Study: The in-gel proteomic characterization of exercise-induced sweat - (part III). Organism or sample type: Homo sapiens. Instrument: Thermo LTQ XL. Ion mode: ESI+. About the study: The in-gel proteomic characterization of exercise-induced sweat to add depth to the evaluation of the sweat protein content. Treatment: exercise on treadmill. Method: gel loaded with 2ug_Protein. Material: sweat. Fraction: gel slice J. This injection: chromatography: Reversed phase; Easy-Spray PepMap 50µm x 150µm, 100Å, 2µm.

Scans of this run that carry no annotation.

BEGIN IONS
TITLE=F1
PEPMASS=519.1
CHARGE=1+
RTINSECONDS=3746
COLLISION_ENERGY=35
518.8 12
503.1 59
501.9 7
500.8 100
498.7 11
482.9 35
480.9 17
477.7 10
472.8 9
464.8 4
456.0 6
451.1 5
432.0 5
415.1 7
410.9 5
340.9 7
281.1 98
221.2 4
END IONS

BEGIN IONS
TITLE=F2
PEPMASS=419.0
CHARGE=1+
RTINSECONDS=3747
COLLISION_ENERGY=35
403.1 18
402.1 8
401.0 100
399.2 6
382.8 10
331.1 7
330.0 26
329.0 15
328.0 7
END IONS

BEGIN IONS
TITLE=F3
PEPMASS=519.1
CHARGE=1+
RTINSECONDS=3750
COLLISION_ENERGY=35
518.8 13
503.1 60
501.8 11
500.9 99
500.3 37
499.0 12
495.3 11
485.5 6
484.0 15
482.8 24
481.0 13
479.0 4
477.8 6
472.7 17
464.6 4
461.0 10
459.8 11
459.1 7
455.9 9
454.8 6
443.1 6
415.1 5
389.7 5
341.3 5
298.7 8
281.2 100
221.3 5
END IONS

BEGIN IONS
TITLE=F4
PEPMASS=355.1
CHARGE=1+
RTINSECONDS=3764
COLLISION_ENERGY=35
339.1 5
284.9 18
267.0 100
END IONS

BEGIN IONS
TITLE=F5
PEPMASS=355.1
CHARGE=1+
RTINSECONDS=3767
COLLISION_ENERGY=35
339.1 4
284.9 17
267.1 100
END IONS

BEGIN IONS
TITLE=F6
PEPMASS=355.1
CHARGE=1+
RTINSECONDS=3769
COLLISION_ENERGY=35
339.2 5
284.9 19
267.1 100
END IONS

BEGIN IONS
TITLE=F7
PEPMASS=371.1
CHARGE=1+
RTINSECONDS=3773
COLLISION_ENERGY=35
355.1 100
352.9 22
282.1 4
END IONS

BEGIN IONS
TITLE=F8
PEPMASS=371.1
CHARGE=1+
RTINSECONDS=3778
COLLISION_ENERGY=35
355.2 100
352.9 21
283.2 4
282.1 5
END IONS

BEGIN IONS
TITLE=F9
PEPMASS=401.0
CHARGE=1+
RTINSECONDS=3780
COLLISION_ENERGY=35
400.9 7
386.9 5
386.0 17
385.0 100
383.9 10
382.8 46
359.9 4
354.9 4
END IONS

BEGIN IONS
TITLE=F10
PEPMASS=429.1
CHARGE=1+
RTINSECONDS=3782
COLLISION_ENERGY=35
410.8 6
358.8 10
341.1 100
318.9 4
END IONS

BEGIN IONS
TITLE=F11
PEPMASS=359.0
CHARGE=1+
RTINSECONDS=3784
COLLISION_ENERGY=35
358.9 7
341.1 100
326.9 9
271.1 6
270.0 26
269.0 15
267.9 8
END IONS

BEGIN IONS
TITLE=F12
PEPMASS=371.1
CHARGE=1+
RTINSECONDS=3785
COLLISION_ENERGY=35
355.2 100
354.1 5
352.9 19
END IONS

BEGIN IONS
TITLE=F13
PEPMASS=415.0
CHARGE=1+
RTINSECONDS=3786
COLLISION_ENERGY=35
396.9 11
344.9 9
327.1 100
END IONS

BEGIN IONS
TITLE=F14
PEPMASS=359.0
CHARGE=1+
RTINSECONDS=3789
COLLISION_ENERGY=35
358.9 9
342.9 5
342.0 5
341.1 100
327.0 12
271.0 12
270.0 23
269.2 17
268.1 7
END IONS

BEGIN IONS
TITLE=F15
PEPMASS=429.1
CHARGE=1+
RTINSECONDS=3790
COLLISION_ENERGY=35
410.9 5
358.6 11
341.0 100
319.0 5
END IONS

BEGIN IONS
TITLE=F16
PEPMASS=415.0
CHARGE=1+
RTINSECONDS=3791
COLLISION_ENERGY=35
399.1 4
397.0 11
344.7 14
327.0 100
END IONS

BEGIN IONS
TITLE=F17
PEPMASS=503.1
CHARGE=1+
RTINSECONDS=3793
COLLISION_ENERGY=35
485.1 12
484.4 6
415.1 22
341.1 12
298.3 5
281.1 100
221.1 6
END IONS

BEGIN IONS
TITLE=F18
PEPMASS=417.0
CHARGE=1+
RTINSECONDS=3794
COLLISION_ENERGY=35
403.1 17
401.0 100
400.3 4
382.8 4
346.7 4
331.1 7
330.0 19
329.1 15
328.0 7
END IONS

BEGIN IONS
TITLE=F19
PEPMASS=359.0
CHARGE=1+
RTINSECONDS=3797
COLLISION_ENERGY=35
359.1 5
342.0 4
341.0 100
327.0 9
271.1 9
270.1 26
269.1 17
267.9 5
END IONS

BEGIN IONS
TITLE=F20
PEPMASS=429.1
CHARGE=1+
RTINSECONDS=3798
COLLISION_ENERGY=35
410.9 7
358.6 10
341.0 100
318.9 6
END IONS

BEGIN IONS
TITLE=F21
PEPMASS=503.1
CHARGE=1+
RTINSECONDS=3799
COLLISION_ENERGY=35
484.8 19
415.1 28
341.1 13
298.7 9
281.0 100
221.1 6
END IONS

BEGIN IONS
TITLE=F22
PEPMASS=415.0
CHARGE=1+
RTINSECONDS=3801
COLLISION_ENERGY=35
399.1 4
396.8 11
344.8 12
327.0 100
END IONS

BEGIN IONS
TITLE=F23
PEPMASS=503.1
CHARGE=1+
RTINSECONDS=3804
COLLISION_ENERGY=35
484.7 16
415.2 30
341.1 12
298.7 6
281.1 100
221.1 7
END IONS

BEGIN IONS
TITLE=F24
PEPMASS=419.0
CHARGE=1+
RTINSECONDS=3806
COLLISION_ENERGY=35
418.8 10
403.0 19
402.0 9
401.1 100
400.3 32
378.0 4
346.9 5
345.1 4
330.9 11
330.0 24
329.0 12
328.2 5
325.0 4
END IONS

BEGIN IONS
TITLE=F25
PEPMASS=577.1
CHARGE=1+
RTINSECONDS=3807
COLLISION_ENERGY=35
576.8 15
559.7 12
558.8 100
545.8 6
541.0 30
530.8 13
514.2 5
489.1 23
483.3 7
472.9 4
462.9 10
427.6 5
415.1 36
400.9 11
355.1 50
351.0 5
327.0 6
298.9 5
295.0 8
281.2 36
267.2 14
265.2 9
223.1 6
221.2 57
207.3 6
END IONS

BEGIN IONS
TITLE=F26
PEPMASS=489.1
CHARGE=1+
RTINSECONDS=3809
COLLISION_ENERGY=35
471.0 18
470.3 4
401.2 100
END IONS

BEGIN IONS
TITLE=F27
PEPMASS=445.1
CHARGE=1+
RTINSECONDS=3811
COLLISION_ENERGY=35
429.1 100
426.9 18
341.1 18
END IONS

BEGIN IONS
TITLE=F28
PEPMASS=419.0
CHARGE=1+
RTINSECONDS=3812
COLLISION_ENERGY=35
419.0 9
403.0 13
401.9 8
400.9 100
331.1 6
330.0 17
329.0 11
328.0 6
325.0 7
END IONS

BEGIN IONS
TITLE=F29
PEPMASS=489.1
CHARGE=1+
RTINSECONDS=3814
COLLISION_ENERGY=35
470.9 22
453.0 4
401.2 100
END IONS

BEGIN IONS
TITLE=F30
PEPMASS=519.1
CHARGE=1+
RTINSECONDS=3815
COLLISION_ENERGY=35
519.5 4
503.0 22
502.3 20
500.8 100
499.7 4
496.2 5
490.7 6
483.1 8
482.3 8
477.5 4
473.0 23
469.0 4
425.0 5
420.2 7
298.4 8
281.1 65
265.0 4
END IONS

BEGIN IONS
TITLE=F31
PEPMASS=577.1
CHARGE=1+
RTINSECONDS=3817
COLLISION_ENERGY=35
559.9 10
558.9 84
558.2 16
557.3 17
548.9 9
548.1 9
545.2 7
541.0 13
538.9 8
531.0 26
522.6 5
517.4 5
513.6 6
503.0 6
489.0 25
482.8 7
479.3 5
463.3 5
415.2 64
414.5 5
355.2 100
341.2 4
298.7 4
281.2 32
280.6 5
267.1 10
249.1 5
221.0 43
END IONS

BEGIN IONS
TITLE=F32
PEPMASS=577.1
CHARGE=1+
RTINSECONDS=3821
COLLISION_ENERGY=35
576.8 14
560.1 5
559.0 100
558.0 17
557.0 11
548.7 11
546.4 6
540.9 13
532.0 6
531.1 31
529.4 4
524.7 4
516.7 5
514.9 4
513.8 11
488.9 21
467.7 6
462.9 12
415.1 44
401.1 5
355.1 73
350.3 4
341.3 5
298.8 11
284.8 4
281.1 66
267.0 10
264.9 5
221.2 62
END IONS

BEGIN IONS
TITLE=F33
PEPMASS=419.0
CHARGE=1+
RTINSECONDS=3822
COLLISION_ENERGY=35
418.9 7
403.1 22
402.1 5
401.0 100
400.2 8
399.0 5
372.9 5
331.2 12
330.1 27
329.1 12
328.0 5
END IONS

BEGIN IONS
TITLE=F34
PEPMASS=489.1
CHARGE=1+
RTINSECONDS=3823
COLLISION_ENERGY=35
471.9 4
470.8 18
443.1 5
401.1 100
END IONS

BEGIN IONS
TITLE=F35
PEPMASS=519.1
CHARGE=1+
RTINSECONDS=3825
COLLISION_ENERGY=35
503.0 50
501.8 13
500.8 90
486.8 7
484.1 6
483.1 10
474.0 6
472.9 11
455.0 4
448.5 8
415.0 8
404.9 4
298.4 8
281.1 100
221.2 10
END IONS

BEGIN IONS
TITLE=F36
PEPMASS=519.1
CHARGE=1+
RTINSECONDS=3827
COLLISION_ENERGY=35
519.0 14
503.0 53
502.0 17
500.8 97
491.1 7
481.9 5
477.3 7
473.2 22
472.4 7
466.9 6
456.0 4
425.3 4
422.9 8
414.7 4
298.8 12
297.3 4
281.0 100
END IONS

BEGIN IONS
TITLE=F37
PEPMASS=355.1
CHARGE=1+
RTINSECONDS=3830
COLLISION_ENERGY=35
339.1 5
285.0 18
267.1 100
END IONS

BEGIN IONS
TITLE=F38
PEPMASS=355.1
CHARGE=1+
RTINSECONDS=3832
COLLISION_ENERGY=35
339.0 4
285.0 17
267.0 100
END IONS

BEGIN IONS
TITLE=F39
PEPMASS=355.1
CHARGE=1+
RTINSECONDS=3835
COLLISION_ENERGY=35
339.1 5
284.8 18
267.0 100
END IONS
